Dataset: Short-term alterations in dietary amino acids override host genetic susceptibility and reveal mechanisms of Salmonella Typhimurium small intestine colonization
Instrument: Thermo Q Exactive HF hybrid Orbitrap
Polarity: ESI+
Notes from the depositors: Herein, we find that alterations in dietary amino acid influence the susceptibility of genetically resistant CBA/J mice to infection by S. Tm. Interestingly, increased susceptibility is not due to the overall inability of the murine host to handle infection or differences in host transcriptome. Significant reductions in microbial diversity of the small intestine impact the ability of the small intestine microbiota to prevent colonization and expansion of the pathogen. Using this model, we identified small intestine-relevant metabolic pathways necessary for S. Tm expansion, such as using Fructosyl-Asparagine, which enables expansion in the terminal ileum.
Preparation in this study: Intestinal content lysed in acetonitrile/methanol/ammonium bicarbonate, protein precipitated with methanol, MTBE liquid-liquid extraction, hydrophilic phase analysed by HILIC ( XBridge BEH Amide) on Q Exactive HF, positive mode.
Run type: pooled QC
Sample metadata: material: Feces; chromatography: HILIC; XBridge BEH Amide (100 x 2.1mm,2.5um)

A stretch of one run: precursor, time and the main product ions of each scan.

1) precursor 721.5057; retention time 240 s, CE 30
• 59.0606 -- 100
• 197.0813 -- 2

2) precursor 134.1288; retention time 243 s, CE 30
• 102.0914 -- 100
• 72.3718 -- 55

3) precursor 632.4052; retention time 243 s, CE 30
• 59.0606 -- 100
• 574.3517 -- 9

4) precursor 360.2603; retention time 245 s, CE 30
• 59.0606 -- 100
• 70.0652 -- 3
• 247.1110 -- 2

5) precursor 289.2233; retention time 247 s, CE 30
• 59.0606 -- 100
• 231.0796 -- 3
• 257.1653 -- 3

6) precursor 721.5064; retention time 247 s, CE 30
• 59.0606 -- 100
• 197.0812 -- 4

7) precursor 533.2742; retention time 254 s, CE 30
• 462.2672 -- 100
• 533.2723 -- 63
• 480.2779 -- 49
• 337.2525 -- 28
• 126.0219 -- 22
• 357.2398 -- 18
• 319.2424 -- 14
• 498.2890 -- 14
• 227.1434 -- 9
• 209.1324 -- 7
• 208.0645 -- 7
• 213.1639 -- 6
• 199.1483 -- 5
• 227.1789 -- 4
• 479.2681 -- 4
• 159.1173 -- 4
• 516.2974 -- 3
• 185.1323 -- 3
• 225.1641 -- 3
• 355.2643 -- 3
• 241.1950 -- 2
• 161.1322 -- 2

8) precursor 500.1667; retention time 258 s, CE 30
• 112.0505 -- 100
• 228.0979 -- 6

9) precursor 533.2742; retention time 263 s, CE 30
• 462.2675 -- 100
• 533.2725 -- 56
• 480.2784 -- 44
• 337.2525 -- 28
• 126.0220 -- 22
• 357.2402 -- 17
• 498.2886 -- 16
• 319.2423 -- 13
• 227.1433 -- 9
• 209.1324 -- 8
• 208.0636 -- 7
• 213.1640 -- 6
• 199.1488 -- 5
• 479.2675 -- 4
• 159.1167 -- 4
• 227.1793 -- 3
• 211.1485 -- 3
• 516.3000 -- 3
• 497.2756 -- 2
• 295.2432 -- 2
• 241.1954 -- 2
• 147.1170 -- 2

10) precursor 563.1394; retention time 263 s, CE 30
• 492.2780 -- 100
• 156.0325 -- 31
• 295.0580 -- 28
• 337.2522 -- 27
• 291.0696 -- 27
• 163.0160 -- 26
• 159.0279 -- 26
• 510.2889 -- 22
• 319.2426 -- 13
• 528.2992 -- 9
• 209.1326 -- 8
• 227.1434 -- 7
• 138.0220 -- 6
• 137.0461 -- 5
• 238.0743 -- 4
• 546.3091 -- 3
• 213.1639 -- 3
• 227.1787 -- 3
• 199.1481 -- 2
• 295.2059 -- 2
• 60.0558 -- 2
• 210.1083 -- 2

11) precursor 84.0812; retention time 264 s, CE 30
• 84.0813 -- 100
• 55.0546 -- 10
• 56.0499 -- 7

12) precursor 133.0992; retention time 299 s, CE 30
• 87.1001 -- 100
• 86.0969 -- 22

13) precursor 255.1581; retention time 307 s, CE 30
• 196.1164 -- 100
• 195.1131 -- 20
• 195.1326 -- 12
• 238.1383 -- 6
• 168.1217 -- 5

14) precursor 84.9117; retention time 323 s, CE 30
• 84.9117 -- 100

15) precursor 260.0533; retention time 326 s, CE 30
• 260.0534 -- 100
• 209.6686 -- 11
• 209.6491 -- 5
• 105.7577 -- 5
• 78.3667 -- 5
• 155.3406 -- 5
• 126.8511 -- 5
• 117.4905 -- 4
• 86.6859 -- 4
• 65.5505 -- 4

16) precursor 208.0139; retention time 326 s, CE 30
• 208.0145 -- 100
• 122.9247 -- 26
• 123.9283 -- 24
• 157.6170 -- 18
• 62.7112 -- 15

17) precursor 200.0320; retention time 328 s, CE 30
• 86.0968 -- 100
• 67.8537 -- 63
• 98.0678 -- 58
• 61.1177 -- 50

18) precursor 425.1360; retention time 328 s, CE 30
• 425.1369 -- 100
• 232.9974 -- 4
• 159.0055 -- 4

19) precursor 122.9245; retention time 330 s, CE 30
• 94.6834 -- 100
• 51.7038 -- 88
• 77.2613 -- 77

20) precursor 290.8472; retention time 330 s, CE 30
• 122.9245 -- 100
• 206.8862 -- 13

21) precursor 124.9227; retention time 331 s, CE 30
• 69.0450 -- 100
• 56.0323 -- 77
• 52.9329 -- 76

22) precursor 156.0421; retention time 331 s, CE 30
• 156.0422 -- 100
• 112.0522 -- 26
• 74.0964 -- 8
• 130.0629 -- 5
• 96.9686 -- 1

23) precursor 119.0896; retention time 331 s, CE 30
• 119.0898 -- 100
• 60.0765 -- 13
• 59.0688 -- 10
• 59.0732 -- 9
• 58.0654 -- 8

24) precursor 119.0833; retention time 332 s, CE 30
• 60.0765 -- 100
• 59.0688 -- 74
• 59.0732 -- 63
• 58.0654 -- 58

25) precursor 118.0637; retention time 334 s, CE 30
• 59.0732 -- 100
• 58.0654 -- 82

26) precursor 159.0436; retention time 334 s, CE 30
• 159.0437 -- 100
• 75.1000 -- 8
• 115.0540 -- 8
• 116.0338 -- 6
• 142.0648 -- 5
• 143.0554 -- 5
• 114.9715 -- 4

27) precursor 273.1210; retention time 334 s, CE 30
• 156.0422 -- 100
• 112.0522 -- 3

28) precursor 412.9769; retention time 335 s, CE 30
• 225.9701 -- 100

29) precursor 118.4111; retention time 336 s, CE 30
• 59.0732 -- 100
• 58.0654 -- 79
• 60.0765 -- 2

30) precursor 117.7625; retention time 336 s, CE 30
• 59.0732 -- 100
• 58.0654 -- 82
